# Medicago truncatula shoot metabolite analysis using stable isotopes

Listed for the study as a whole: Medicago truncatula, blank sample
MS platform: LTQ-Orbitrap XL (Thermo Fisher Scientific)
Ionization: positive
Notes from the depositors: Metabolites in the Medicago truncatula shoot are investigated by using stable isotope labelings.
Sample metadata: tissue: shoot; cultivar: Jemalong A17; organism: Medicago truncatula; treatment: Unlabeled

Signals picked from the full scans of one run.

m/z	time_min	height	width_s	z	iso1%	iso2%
333.166	21.00	4.1e5	8	-	-	-
180.570	21.00	2.7e5	8	2	17	-
279.171	21.00	2.5e5	8	-	-	-
457.169	21.00	2.2e5	8	-	-	-
151.112	21.00	2.1e5	8	-	-	-
309.191	21.00	1.9e5	13	-	-	-
365.113	21.00	1.8e5	8	-	-	-
435.187	21.00	1.5e5	8	-	-	-
169.062	21.00	1.1e5	10	-	-	-
147.138	21.00	1.0e5	11	-	-	-
528.235	21.04	4.2e5	12	1	32	-
443.298	21.04	2.8e5	8	-	-	-
395.096	21.04	2.5e5	10	-	-	-
398.203	21.07	3.0e5	10	1	17	-
363.165	21.07	1.3e5	10	-	-	-
363.156	21.11	5.6e5	11	1	19	-
408.214	21.11	4.3e5	11	1	19	-
359.171	21.11	2.8e5	8	1	16	-
695.257	21.11	1.5e5	8	1	34	-
463.124	21.11	1.4e5	8	-	-	-
412.201	21.11	1.3e5	8	-	-	-
530.214	21.14	4.9e5	8	1	31	-
385.138	21.14	2.6e5	11	-	-	-
532.194	21.14	2.2e5	8	-	-	-
454.229	21.14	1.2e5	13	1	24	-
420.151	21.14	1.0e5	8	-	-	-
517.229	21.18	2.0e5	9	-	-	-
556.261	21.18	1.1e5	9	-	-	-
422.239	21.18	1.1e5	9	-	-	-
384.187	21.18	1.1e5	17	-	-	-
437.203	21.18	1.1e5	11	-	-	-
419.192	21.18	1.0e5	9	-	-	-
492.245	21.21	2.8e5	9	-	-	-
472.204	21.21	1.9e5	9	-	-	-
352.161	21.21	1.8e5	9	-	-	-
414.198	21.21	1.6e5	9	-	-	-
351.156	21.21	1.4e5	13	-	-	-
389.218	21.25	3.5e5	9	1	20	-
434.276	21.25	9.6e4	11	1	29	-
324.202	21.29	6.2e5	9	1	16	-
145.123	21.29	5.8e5	9	-	-	-
329.158	21.29	5.7e5	9	1	18	-
658.236	21.29	4.6e5	9	1	31	-
623.198	21.29	1.7e5	9	-	-	-
193.578	21.29	1.3e5	9	-	-	-
127.112	21.29	1.3e5	9	-	-	-
663.191	21.29	1.2e5	9	-	-	-
464.150	21.29	1.2e5	9	-	-	-
339.156	21.29	1.0e5	10	-	-	-
323.088	21.32	1.6e5	8	-	-	-
363.156	21.36	5.7e5	8	1	17	-
380.182	21.36	3.0e5	8	1	18	-
349.140	21.36	2.9e5	17	1	17	-
408.214	21.36	2.5e5	8	-	-	-
683.208	21.36	1.7e5	10	1	31	-
385.138	21.36	1.3e5	8	-	-	-
367.098	21.36	1.2e5	14	-	-	-
368.192	21.39	6.3e5	10	1	17	-
1003.405	21.39	5.8e5	8	1	52	-
662.288	21.39	5.8e5	10	1	32	-
201.558	21.39	5.7e5	10	2	21	-
305.124	21.39	3.9e5	10	1	13	-
387.202	21.39	3.5e5	10	1	17	-
703.260	21.39	3.5e5	10	1	38	-
726.336	21.39	3.3e5	10	1	36	-
698.305	21.39	3.2e5	10	1	39	-
342.108	21.39	3.2e5	8	2	29	-
667.243	21.39	3.1e5	8	1	30	-
231.050	21.39	2.8e5	10	1	7	-
190.050	21.39	2.2e5	10	-	-	-
361.081	21.39	1.9e5	10	1	16	-
699.290	21.39	1.9e5	19	1	34	-
407.087	21.39	1.8e5	10	1	17	-
521.180	21.39	1.8e5	8	-	-	-
287.113	21.39	1.7e5	10	-	-	-
225.149	21.39	1.6e5	21	1	14	-
127.039	21.39	1.4e5	12	-	-	-
1025.388	21.39	1.2e5	8	-	-	-
380.629	21.42	2.5e5	10	2	44	-
610.272	21.42	1.8e5	24	1	25	-
569.322	21.45	2.0e5	8	-	-	-
624.288	21.48	5.6e5	8	1	28	5
698.288	21.48	3.4e5	31	-	-	-
623.198	21.48	2.4e5	8	1	32	-
352.161	21.48	2.1e5	11	1	17	-
663.191	21.48	1.7e5	8	1	29	-
550.251	21.48	1.3e5	11	-	-	-
629.243	21.48	1.3e5	8	-	-	-
145.123	21.52	5.1e5	9	-	-	-
329.158	21.52	4.8e5	9	1	15	-
492.172	21.52	4.3e5	9	1	25	-
467.117	21.52	3.6e5	9	-	-	-
324.202	21.52	3.3e5	11	1	17	-
454.229	21.52	2.4e5	11	-	-	-
497.128	21.52	1.8e5	11	-	-	-
490.193	21.52	1.5e5	9	-	-	-
360.130	21.52	1.3e5	11	-	-	-
427.124	21.52	1.1e5	13	-	-	-
520.204	21.52	1.0e5	9	-	-	-
193.578	21.52	1.0e5	7	-	-	-
503.119	21.56	2.0e5	9	-	-	-
697.273	21.56	1.7e5	17	-	-	-
218.103	21.56	1.5e5	11	-	-	-
175.148	21.56	1.4e5	11	-	-	-
290.197	21.56	1.3e5	21	-	-	-
493.135	21.56	1.0e5	9	-	-	-
279.171	21.60	3.2e5	9	-	-	-
508.240	21.60	3.0e5	11	1	28	-
326.182	21.60	1.7e5	7	-	-	-
553.204	21.60	1.5e5	9	-	-	-
351.119	21.60	1.5e5	11	-	-	-
530.214	21.60	1.2e5	15	-	-	-
495.185	21.64	4.5e5	9	1	24	-
518.261	21.64	3.2e5	9	1	32	-
207.138	21.64	2.6e5	9	-	-	-
378.140	21.64	2.4e5	9	-	-	-
455.192	21.64	1.9e5	9	1	26	-
256.078	21.64	1.6e5	9	-	-	-
420.224	21.64	1.1e5	9	-	-	-
407.182	21.67	6.8e5	10	1	27	-
437.203	21.67	2.0e5	10	1	20	-
303.135	21.67	1.0e5	8	-	-	-
393.177	21.71	5.6e5	9	1	19	-
679.283	21.71	4.7e5	9	1	28	-
696.309	21.71	4.1e5	7	1	29	-
387.202	21.71	3.3e5	9	1	19	-
713.305	21.71	3.1e5	10	1	48	-
459.185	21.71	2.0e5	11	-	-	-
410.203	21.71	1.7e5	11	1	13	-
438.234	21.71	1.5e5	9	-	-	-
452.240	21.71	1.5e5	10	-	-	-
415.158	21.71	1.3e5	7	-	-	-
354.177	21.71	1.3e5	7	-	-	-
333.264	21.71	1.3e5	9	-	-	-
701.264	21.71	1.2e5	7	-	-	-
452.214	21.71	1.1e5	7	-	-	-
492.209	21.71	1.1e5	17	1	24	-
432.260	21.71	1.1e5	11	-	-	-
407.169	21.71	1.1e5	7	-	-	-
426.141	21.71	1.0e5	7	-	-	-
385.318	21.73	2.4e5	8	1	18	-
375.166	21.73	1.8e5	9	-	-	-
806.365	21.76	3.8e5	7	1	41	-
513.166	21.76	3.4e5	14	1	24	9
884.415	21.76	1.7e5	7	1	45	-
351.156	21.76	1.5e5	10	-	-	-
663.251	21.76	1.2e5	12	1	32	-
492.202	21.76	1.0e5	8	-	-	-
384.187	21.79	6.2e5	10	-	-	-
412.219	21.79	5.1e5	10	1	41	-
439.197	21.79	4.6e5	8	1	23	-
968.404	21.79	4.2e5	7	2	98	-
107.496	21.79	4.0e5	8	-	-	-
227.165	21.79	3.2e5	15	1	12	-
151.112	21.79	3.1e5	8	1	9	-
987.376	21.79	2.7e5	10	1	53	20
167.143	21.79	2.5e5	8	-	-	-
858.399	21.79	2.5e5	7	1	26	-
389.143	21.79	2.2e5	10	1	20	-
421.187	21.79	1.9e5	8	-	-	-
559.171	21.79	1.8e5	17	1	28	-
107.935	21.79	1.7e5	8	-	-	-
191.144	21.79	1.7e5	10	-	-	-
311.098	21.79	1.7e5	10	-	-	-
994.488	21.79	1.3e5	10	1	62	-
293.087	21.79	1.3e5	8	-	-	-
993.395	21.79	1.2e5	10	1	53	-
275.077	21.79	1.1e5	7	-	-	-
123.061	21.79	1.1e5	10	-	-	-
779.231	21.79	1.0e5	8	-	-	-
1003.349	21.79	9.8e4	8	1	42	-
519.183	21.82	2.3e5	15	1	27	-
550.251	21.82	2.2e5	12	1	21	-
492.230	21.82	2.1e5	12	1	29	-
529.139	21.82	1.3e5	12	1	25	-
528.130	21.82	1.3e5	12	-	-	-
607.273	21.82	1.2e5	10	-	-	-
492.285	21.82	1.1e5	14	-	-	-
492.222	21.82	9.9e4	14	-	-	-
327.065	21.84	2.8e5	10	1	15	-
492.258	21.84	2.5e5	12	1	23	-
658.236	21.84	2.1e5	9	1	30	-
548.308	21.84	1.4e5	12	1	31	-
230.103	21.87	5.2e5	9	1	10	-
277.600	21.87	2.5e5	15	2	24	-
542.215	21.87	2.0e5	9	1	22	-
587.273	21.87	1.7e5	9	-	-	-
786.305	21.87	1.6e5	9	1	33	-
361.140	21.87	1.2e5	9	-	-	-
546.210	21.90	3.1e5	9	1	25	-
431.156	21.90	2.4e5	9	1	22	-
826.372	21.90	2.1e5	11	1	46	-
266.092	21.90	1.4e5	7	-	-	-
299.161	21.90	1.2e5	9	-	-	-
535.146	21.90	1.2e5	9	-	-	-
357.116	21.93	4.1e5	18	1	17	-
448.182	21.93	3.9e5	9	1	20	-
380.192	21.93	3.3e5	9	1	18	-
383.207	21.93	2.4e5	7	1	22	-
709.199	21.93	1.3e5	7	1	38	-
